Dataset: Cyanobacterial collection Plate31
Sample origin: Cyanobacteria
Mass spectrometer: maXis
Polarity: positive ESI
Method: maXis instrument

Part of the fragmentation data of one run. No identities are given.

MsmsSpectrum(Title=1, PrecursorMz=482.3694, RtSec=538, peaks=[(479.3171, 29.8), (447.0757, 26.6), (444.3740, 26.1), (441.1267, 100.0), (440.1331, 65.9), (439.3329, 35.1), (439.1350, 87.2), (424.3290, 27.1), (407.3253, 26.6), (395.8909, 28.2), (381.9230, 26.6), (375.2471, 29.3), (364.3172, 28.2), (348.2438, 26.1), (301.2102, 27.1), (294.2420, 68.1), (285.0286, 50.5), (271.1898, 27.7), (243.1012, 26.1), (242.2146, 31.9), (213.0811, 27.1), (181.1660, 28.7), (172.1136, 36.7), (165.0942, 27.7), (140.1434, 34.0), (116.0524, 94.6), (109.0942, 27.7), (105.0701, 29.8)])

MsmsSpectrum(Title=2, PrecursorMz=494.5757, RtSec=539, peaks=[(492.3856, 72.8), (492.3288, 49.3), (491.2552, 39.7), (464.5684, 35.3), (460.3458, 35.3), (456.2157, 39.7), (437.2805, 36.0), (435.6780, 31.6), (434.2419, 33.1), (394.2374, 36.0), (393.3360, 100.0), (376.3261, 32.4), (375.3195, 59.6), (375.2921, 32.4), (347.3159, 36.0), (332.2210, 37.5), (324.2884, 35.3), (296.2614, 82.4), (296.2059, 30.1), (277.2190, 38.2), (271.3357, 40.4), (270.3183, 35.3), (229.9773, 40.4), (205.0103, 32.4), (199.0976, 31.6), (169.0816, 36.8), (123.9422, 39.0), (109.0609, 30.1)])

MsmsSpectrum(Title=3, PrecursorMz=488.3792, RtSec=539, peaks=[(486.3914, 71.9), (486.3471, 71.1), (485.3328, 100.0), (477.7743, 48.2), (441.2999, 38.6), (432.2534, 37.7), (420.3060, 93.9), (419.3354, 55.3), (416.2751, 46.5), (415.2705, 60.5), (413.2513, 42.1), (393.3320, 71.1), (371.3020, 41.2), (318.2364, 67.5), (295.2613, 38.6), (264.1508, 44.7), (230.1494, 37.7), (221.1524, 49.1), (189.1382, 71.1), (183.0891, 43.0), (171.1088, 36.0), (161.0179, 36.8), (137.0798, 42.1), (136.1145, 43.9), (129.9855, 41.2), (123.1216, 45.6), (118.0493, 40.4), (88.9981, 52.6)])

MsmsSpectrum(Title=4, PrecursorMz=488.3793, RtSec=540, peaks=[(488.3733, 100.0), (486.3482, 19.7), (485.3447, 24.8), (449.3470, 7.0), (432.9450, 8.6), (420.3660, 9.0), (420.2994, 11.4), (415.2725, 7.0), (350.2525, 8.6), (341.2379, 7.2), (331.2787, 9.3), (330.2942, 7.5), (301.2220, 7.8), (297.1591, 7.8), (295.2512, 6.9), (294.2433, 6.9), (279.1976, 9.9), (264.1941, 7.2), (261.0784, 7.0), (255.0011, 8.0), (250.1554, 8.3), (225.8193, 8.6), (207.1357, 6.9), (193.1086, 7.5), (190.0865, 9.5), (182.0812, 10.4), (179.1493, 7.8), (159.1166, 7.7)])

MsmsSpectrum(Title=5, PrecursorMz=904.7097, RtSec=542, peaks=[(594.3943, 10.8), (593.3655, 10.0), (553.2455, 9.8), (508.3765, 29.2), (507.3785, 100.0), (506.3380, 14.1), (505.4006, 18.8), (504.3998, 19.2), (437.3043, 12.3), (436.3435, 13.5), (434.2899, 15.3), (423.3134, 14.5), (421.3118, 13.5), (420.3091, 51.1), (395.2145, 9.4), (371.2564, 9.6), (336.2438, 11.2), (327.1946, 9.4), (310.9109, 11.2), (301.2144, 10.4), (292.1816, 9.4), (263.1633, 11.2), (251.1418, 10.4), (222.1479, 10.8), (182.0803, 27.8), (179.0882, 10.8), (172.1180, 10.8), (155.0860, 9.6)])

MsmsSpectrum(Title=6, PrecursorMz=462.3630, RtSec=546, peaks=[(460.8055, 25.3), (459.3925, 31.4), (459.2116, 47.4), (452.3303, 29.1), (445.4992, 24.4), (422.3064, 24.9), (410.2871, 21.1), (382.1487, 24.9), (360.2754, 21.1), (358.3062, 24.4), (320.2405, 21.1), (319.2419, 54.0), (318.2419, 100.0), (258.2209, 28.2), (235.1796, 24.9), (212.2163, 28.6), (199.0246, 27.2), (191.1801, 20.7), (183.0838, 21.1), (178.8830, 22.1), (169.1205, 21.6), (167.1000, 39.0), (164.1443, 22.5), (163.0777, 26.3), (135.0508, 24.9), (128.1405, 21.1), (105.0724, 24.9), (49.0433, 22.1)])

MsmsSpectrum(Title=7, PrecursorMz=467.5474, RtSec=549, peaks=[(465.3107, 71.4), (444.1399, 56.1), (428.9627, 56.1), (353.2410, 84.7), (341.1461, 50.0), (333.2090, 55.1), (331.2936, 52.0), (299.2766, 48.0), (297.2692, 100.0), (296.2544, 49.0), (295.2037, 43.9), (291.0263, 51.0), (285.2394, 50.0), (272.2618, 44.9), (226.0978, 44.9), (225.0904, 48.0), (190.0017, 47.0), (189.1249, 82.7), (179.0829, 54.1), (178.1281, 66.3), (172.1129, 41.8), (159.1197, 47.0), (159.0770, 57.1), (158.9565, 49.0), (157.0876, 44.9), (131.0817, 47.0), (130.1605, 42.9), (120.0561, 49.0)])

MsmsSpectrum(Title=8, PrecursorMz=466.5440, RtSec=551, peaks=[(464.3598, 67.6), (427.1549, 70.6), (396.2400, 69.1), (394.3012, 75.0), (389.3100, 69.1), (373.2764, 69.1), (365.2567, 69.1), (351.2181, 66.1), (349.6571, 80.8), (329.4053, 72.0), (321.3103, 64.7), (296.2616, 69.1), (291.1689, 66.1), (265.0879, 79.4), (243.2940, 76.4), (242.2835, 100.0), (224.1687, 73.5), (223.1636, 69.1), (214.2538, 75.0), (199.1456, 64.7), (192.1199, 64.7), (181.0431, 66.1), (149.9224, 66.1), (141.1314, 69.1), (134.1044, 66.1), (123.0511, 64.7), (107.9664, 70.6), (93.0731, 67.6)])

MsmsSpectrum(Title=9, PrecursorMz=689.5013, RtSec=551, peaks=[(689.4985, 100.0), (687.4417, 13.5), (686.4517, 24.5), (672.4785, 17.3), (671.4773, 38.9), (670.4655, 22.9), (653.4606, 13.3), (645.4789, 17.5), (573.4062, 15.1), (572.4028, 16.6), (553.8685, 13.9), (473.3044, 16.2), (448.3206, 41.8), (447.3159, 96.6), (430.3074, 13.9), (394.2283, 16.4), (389.2511, 15.5), (336.2556, 48.5), (332.2218, 19.3), (319.2660, 18.2), (318.2424, 25.4), (307.0942, 15.7), (250.1620, 14.4), (238.1006, 12.6), (182.0756, 12.4), (173.1379, 13.7), (142.0953, 12.4), (123.0710, 13.3)])

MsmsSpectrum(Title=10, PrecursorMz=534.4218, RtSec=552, peaks=[(532.3951, 100.0), (531.4338, 22.7), (494.5732, 17.0), (473.3660, 17.3), (461.3252, 23.5), (459.3093, 49.1), (447.2157, 19.5), (394.2265, 19.1), (367.3444, 16.6), (348.2558, 19.9), (336.2570, 17.3), (334.2401, 26.0), (320.2377, 18.1), (319.2457, 53.8), (318.2394, 90.2), (311.2554, 17.7), (290.1648, 19.1), (281.2170, 17.3), (258.1448, 17.0), (248.0984, 19.5), (207.1046, 17.7), (163.1518, 18.1), (149.1001, 19.5), (149.0223, 18.1), (139.0750, 16.6), (137.0965, 20.2), (123.1257, 18.8), (95.0866, 16.6)])

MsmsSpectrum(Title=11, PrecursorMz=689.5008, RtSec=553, peaks=[(689.4911, 83.2), (687.4907, 12.0), (686.4163, 9.4), (672.4826, 37.5), (671.4796, 41.0), (670.4783, 18.8), (628.4712, 16.6), (627.4766, 9.9), (609.4430, 12.5), (572.4155, 17.6), (571.4132, 11.2), (510.3982, 11.4), (491.3304, 13.3), (490.3212, 13.1), (473.3164, 11.1), (450.3272, 14.8), (448.3250, 21.1), (447.3200, 100.0), (429.3040, 16.8), (394.2352, 12.0), (336.2534, 17.1), (319.2433, 12.9), (318.2401, 49.0), (296.2591, 14.2), (263.1672, 15.3), (249.1579, 14.0), (180.0992, 9.4), (99.1087, 9.2)])

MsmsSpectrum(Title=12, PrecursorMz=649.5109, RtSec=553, peaks=[(647.4406, 12.4), (646.4724, 15.6), (475.3078, 6.4), (474.2347, 8.4), (432.3704, 6.1), (407.2420, 7.3), (374.2733, 9.4), (337.2524, 11.5), (337.0554, 6.2), (336.2508, 100.0), (335.2876, 14.2), (311.3186, 6.9), (308.2549, 13.1), (308.2116, 5.8), (300.2864, 5.8), (296.2582, 22.1), (275.9189, 6.2), (254.8268, 6.0), (252.1335, 6.7), (251.1134, 8.1), (236.1154, 5.7), (234.1131, 6.7), (228.0624, 6.6), (146.1156, 8.1), (142.0836, 6.6), (135.0442, 6.9), (131.0818, 6.6), (97.9136, 5.8)])
